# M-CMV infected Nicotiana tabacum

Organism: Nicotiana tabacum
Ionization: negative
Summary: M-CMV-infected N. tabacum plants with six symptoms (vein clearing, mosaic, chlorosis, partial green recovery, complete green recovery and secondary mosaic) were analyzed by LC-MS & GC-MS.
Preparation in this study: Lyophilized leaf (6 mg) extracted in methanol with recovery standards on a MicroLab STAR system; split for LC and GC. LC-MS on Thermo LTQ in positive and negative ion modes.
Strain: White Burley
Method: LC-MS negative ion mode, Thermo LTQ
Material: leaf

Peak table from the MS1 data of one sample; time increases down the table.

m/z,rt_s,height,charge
433.2,87,1.5e3,-
271.1,87,8.6e2,-
460.9,87,6.7e2,-
340.2,87,6.5e2,-
281.1,88,2.2e3,-
278.4,88,1.3e3,-
250.0,88,2.8e3,-
206.2,88,1.6e3,-
267.0,88,9.3e2,-
301.1,88,8.1e2,-
236.0,88,7.0e2,-
176.0,89,1.5e3,-
309.1,89,1.0e3,-
576.7,89,6.5e2,-
500.2,89,1.8e3,-
293.2,90,2.8e3,1
285.2,90,2.0e3,-
257.1,90,4.9e3,-
335.3,90,1.8e3,-
98.2,91,2.6e3,-
296.2,91,6.7e2,-
523.1,91,6.4e2,-
444.3,91,7.0e2,-
383.1,91,7.0e2,-
501.3,92,3.3e3,1
367.2,92,2.4e3,-
267.1,92,2.3e3,-
357.0,92,7.7e2,-
330.2,92,7.0e2,-
305.3,92,8.3e2,-
343.1,93,2.9e3,-
270.1,93,6.6e2,-
90.3,93,4.7e3,-
727.2,93,2.7e3,1
382.2,93,2.3e3,-
359.1,93,1.1e3,-
86.3,94,1.3e3,-
423.2,94,7.5e2,-
302.2,94,6.1e2,-
138.0,94,4.8e3,-
249.1,94,2.4e3,-
431.1,94,2.2e3,-
224.0,94,1.4e3,-
469.0,94,1.3e3,-
251.0,95,3.4e3,-
971.8,95,1.4e3,-
375.1,95,1.1e3,-
351.2,95,8.5e2,-
827.1,95,8.2e2,1
176.1,95,3.4e3,-
295.1,95,1.1e3,-
454.0,95,8.6e2,1
400.0,95,7.0e2,-
336.2,95,6.5e2,-
487.2,95,6.3e2,-
172.1,96,2.9e3,-
269.1,96,2.8e3,-
414.7,96,2.5e3,1
487.8,96,2.2e3,1
233.1,96,2.1e3,-
268.3,96,1.8e3,-
437.0,96,9.7e2,-
332.0,96,8.8e2,-
327.1,96,6.8e2,-
175.1,96,3.7e3,-
222.2,96,2.9e3,-
217.1,96,2.5e3,-
195.0,96,1.6e3,-
377.1,96,1.3e3,-
414.3,96,1.0e3,-
86.1,96,7.8e2,-
373.1,97,2.7e3,1
421.1,97,1.7e3,1
329.1,97,1.6e3,-
232.1,97,4.2e3,-
279.1,97,1.5e3,-
380.2,97,1.1e3,-
348.1,97,7.2e2,-
666.3,98,2.9e3,1
325.1,98,9.6e2,1
263.1,98,2.8e3,-
281.2,98,1.9e3,-
229.1,98,1.4e3,-
110.2,98,9.0e2,-
291.1,99,1.0e3,-
424.3,99,9.2e2,-
356.1,99,1.0e3,-
370.2,99,9.3e2,-
388.9,99,7.7e2,1
381.2,99,7.5e2,-
317.1,100,8.5e2,-
312.3,100,6.9e2,-
359.2,100,6.5e2,-
154.1,100,2.5e3,-
205.0,100,2.2e3,-
266.2,100,1.8e3,-
267.2,100,1.4e3,-
210.1,100,1.0e3,-
236.1,100,1.0e3,-
391.2,100,7.3e2,-
417.1,100,7.2e2,-
420.2,100,6.5e2,-
401.1,100,6.5e2,-
473.2,100,6.5e2,-
250.4,101,1.6e3,-
228.1,101,1.5e3,-
206.3,101,1.3e3,-
386.7,101,6.2e2,-
301.0,101,4.0e3,1
384.2,102,2.5e3,-
369.1,102,2.2e3,-
375.1,102,9.0e2,-
433.1,102,8.7e2,-
304.2,102,7.6e2,-
344.5,102,6.9e2,-
529.2,102,3.8e3,1
367.2,102,2.0e3,-
373.1,102,1.6e3,-
361.4,102,6.8e2,-
335.1,102,6.3e2,-
337.1,102,5.8e2,-
251.0,103,4.2e3,1
366.1,103,1.6e3,-
393.2,103,1.6e3,-
352.2,103,9.2e2,-
201.1,103,2.9e3,-
328.0,103,1.6e3,-
351.1,103,1.5e3,-
190.1,103,1.3e3,-
311.1,103,8.9e2,-
328.9,103,6.8e2,-
271.1,103,5.7e2,-
246.0,104,9.4e2,-
231.0,104,3.4e3,-
666.3,104,3.0e3,1
250.2,104,1.7e3,-
230.1,104,1.6e3,-
257.2,104,1.3e3,-
515.3,104,1.3e3,1
314.8,104,1.1e3,-
358.2,104,8.6e2,-
429.3,105,8.4e2,-
403.1,105,1.5e3,-
258.3,106,9.5e2,-
423.1,106,8.4e2,1
402.2,106,6.7e2,-
343.1,106,4.1e3,-
339.2,106,1.5e3,-
447.2,106,1.4e3,1
292.7,106,9.0e2,-
296.3,106,7.4e2,-
594.1,106,6.2e2,1
263.0,107,2.7e3,-
236.2,107,1.1e3,-
379.2,107,1.0e3,-
431.3,107,5.9e2,-
417.1,107,1.7e3,1
398.1,107,7.6e2,-
426.2,107,6.0e2,-
262.3,108,1.2e3,-
371.2,108,6.4e2,-
247.1,108,6.3e2,-
317.2,108,3.4e3,-
314.1,108,1.5e3,-
279.2,108,9.7e2,-
291.2,108,8.8e2,-
375.1,108,8.4e2,-
335.1,108,7.1e2,-
361.2,108,6.0e2,-
504.2,109,4.1e3,1
344.1,109,7.2e2,-
140.1,109,6.7e2,-
393.2,109,6.5e2,-
292.2,109,5.8e2,-
326.9,109,1.1e3,-
812.2,109,6.8e2,-
429.0,110,1.5e3,1
672.3,110,1.1e3,1
452.0,110,9.2e2,-
347.2,110,8.0e2,1
243.1,110,1.8e3,-
336.0,110,1.7e3,-
429.3,110,1.6e3,1
387.2,110,8.5e2,-
381.1,111,2.9e3,-
311.2,112,4.0e3,1
155.1,112,3.4e3,-
295.2,112,1.3e3,-
275.1,112,7.2e2,-
504.2,112,3.3e3,1
361.2,112,5.8e2,-
433.1,113,2.9e3,1
509.2,113,2.5e3,1
329.1,113,1.3e3,-
281.2,113,1.2e3,-
285.1,113,1.2e3,-
585.3,113,7.2e2,-
345.1,113,4.1e3,-
346.2,114,1.7e3,-
382.1,114,1.4e3,-
